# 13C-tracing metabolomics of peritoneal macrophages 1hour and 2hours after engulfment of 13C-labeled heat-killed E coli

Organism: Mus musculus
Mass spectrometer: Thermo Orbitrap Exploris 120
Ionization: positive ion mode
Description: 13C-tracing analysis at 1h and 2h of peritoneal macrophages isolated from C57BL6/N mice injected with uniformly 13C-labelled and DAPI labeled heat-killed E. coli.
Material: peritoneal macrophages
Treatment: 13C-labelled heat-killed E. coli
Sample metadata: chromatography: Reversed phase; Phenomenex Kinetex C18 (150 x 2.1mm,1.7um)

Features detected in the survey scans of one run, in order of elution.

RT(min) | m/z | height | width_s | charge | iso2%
3.68 | 90.977 | 1.2e6 | 1 | - | -
3.68 | 413.266 | 6.8e5 | 2 | 1 | -
3.69 | 558.486 | 7.3e4 | 4 | - | -
3.69 | 368.425 | 1.1e5 | 8 | 1 | -
3.69 | 100.112 | 9.7e4 | 97 | - | -
3.69 | 114.128 | 8.9e4 | 95 | - | -
3.69 | 259.190 | 5.6e4 | 2 | - | -
3.69 | 564.721 | 5.0e4 | 2 | - | -
3.69 | 388.342 | 2.7e5 | 2 | 1 | -
3.69 | 490.345 | 1.4e5 | 2 | - | -
3.69 | 326.877 | 1.2e5 | 4 | - | -
3.69 | 80.037 | 1.0e5 | 7 | - | -
3.69 | 541.356 | 9.2e4 | 2 | - | -
3.69 | 563.069 | 7.0e4 | 2 | - | -
3.69 | 461.285 | 5.8e4 | 2 | - | -
3.69 | 689.497 | 4.6e4 | 6 | - | -
3.70 | 763.606 | 8.6e5 | 2 | 1 | 13
3.70 | 99.056 | 7.7e5 | 3 | - | -
3.70 | 87.092 | 4.2e5 | 2 | - | -
3.70 | 473.318 | 3.9e5 | 2 | 1 | -
3.70 | 764.523 | 3.6e5 | 5 | 1 | -
3.70 | 425.215 | 3.0e5 | 79 | 1 | -
3.70 | 123.079 | 2.7e5 | 4 | - | -
3.70 | 495.300 | 2.4e5 | 2 | 1 | -
3.70 | 434.324 | 2.1e5 | 2 | 1 | -
3.70 | 82.048 | 6.0e4 | 2 | - | -
3.70 | 462.852 | 5.9e4 | 2 | - | -
3.70 | 96.068 | 5.2e4 | 1 | - | -
3.70 | 518.376 | 5.0e4 | 1 | - | -
3.70 | 98.325 | 4.8e4 | 2 | - | -
3.70 | 113.071 | 9.2e5 | 3 | - | -
3.70 | 128.118 | 5.9e5 | 2 | - | -
3.70 | 101.071 | 4.5e5 | 3 | - | -
3.70 | 243.942 | 2.6e5 | 3 | - | -
3.70 | 550.629 | 2.1e5 | 88 | 1 | -
3.70 | 379.917 | 9.1e4 | 2 | - | -
3.70 | 416.373 | 7.7e4 | 2 | - | -
3.70 | 76.039 | 6.1e4 | 2 | - | -
3.70 | 548.393 | 6.1e4 | 2 | - | -
3.70 | 573.850 | 5.4e4 | 2 | - | -
3.70 | 456.839 | 5.2e4 | 2 | - | -
3.70 | 203.085 | 4.4e4 | 4 | - | -
3.71 | 107.967 | 1.9e5 | 2 | - | -
3.71 | 760.823 | 1.2e5 | 2 | - | -
3.71 | 790.538 | 1.1e5 | 2 | - | -
3.71 | 311.929 | 1.1e5 | 2 | - | -
3.71 | 447.904 | 9.2e4 | 2 | - | -
3.71 | 184.889 | 8.2e4 | 2 | - | -
3.71 | 252.876 | 8.0e4 | 3 | - | -
3.71 | 505.863 | 8.0e4 | 2 | - | -
3.71 | 515.892 | 7.6e4 | 2 | - | -
3.71 | 320.864 | 7.4e4 | 2 | - | -
3.71 | 768.554 | 7.3e4 | 5 | - | -
3.71 | 437.875 | 7.2e4 | 2 | - | -
3.71 | 369.888 | 6.6e4 | 2 | - | -
3.71 | 301.900 | 6.3e4 | 2 | - | -
3.71 | 583.879 | 5.8e4 | 1 | - | -
3.71 | 79.029 | 5.8e4 | 5 | - | -
3.71 | 530.839 | 5.8e4 | 2 | - | -
3.71 | 388.851 | 5.3e4 | 2 | - | -
3.71 | 173.078 | 5.1e4 | 3 | - | -
3.71 | 378.823 | 5.1e4 | 2 | - | -
3.71 | 233.913 | 4.8e4 | 3 | - | -
3.71 | 284.910 | 5.6e5 | 3 | - | -
3.71 | 490.869 | 2.2e5 | 2 | - | -
3.71 | 546.831 | 2.1e5 | 2 | - | -
3.71 | 286.907 | 1.7e5 | 3 | - | -
3.71 | 274.881 | 1.6e5 | 1 | - | -
3.71 | 141.102 | 1.6e5 | 7 | - | -
3.71 | 748.528 | 1.3e5 | 5 | 1 | -
3.71 | 276.878 | 1.0e5 | 2 | - | -
3.71 | 740.765 | 6.4e4 | 2 | - | -
3.71 | 105.043 | 5.6e4 | 2 | - | -
3.71 | 838.839 | 5.5e4 | 2 | - | -
3.71 | 766.529 | 5.2e4 | 4 | - | -
3.72 | 420.885 | 9.2e5 | 2 | 1 | 31
3.72 | 352.898 | 8.9e5 | 3 | - | -
3.72 | 116.144 | 8.7e5 | 2 | - | -
3.72 | 498.901 | 7.7e5 | 3 | 1 | -
3.72 | 488.873 | 7.3e5 | 2 | - | -
3.72 | 566.889 | 4.7e5 | 3 | 1 | -
3.72 | 556.860 | 4.6e5 | 2 | - | -
3.72 | 410.856 | 4.1e5 | 2 | - | -
3.72 | 136.112 | 4.0e5 | 5 | - | -
3.72 | 80.948 | 3.5e5 | 2 | - | -
3.72 | 478.844 | 3.2e5 | 2 | - | -
3.72 | 624.847 | 3.1e5 | 2 | - | -
3.72 | 342.869 | 3.1e5 | 2 | - | -
3.72 | 634.876 | 3.1e5 | 2 | - | -
3.72 | 354.895 | 2.9e5 | 3 | - | -
3.72 | 412.853 | 2.8e5 | 2 | - | -
3.72 | 206.894 | 2.3e5 | 2 | - | -
3.72 | 194.118 | 2.3e5 | 2 | - | -
3.72 | 692.835 | 2.1e5 | 2 | - | -
3.72 | 480.841 | 2.1e5 | 2 | - | -
3.72 | 614.819 | 2.0e5 | 2 | - | -
3.72 | 702.864 | 1.9e5 | 2 | - | -
3.72 | 786.505 | 1.7e5 | 5 | 1 | -
3.72 | 344.866 | 1.6e5 | 2 | - | -
3.72 | 548.828 | 1.5e5 | 2 | - | -
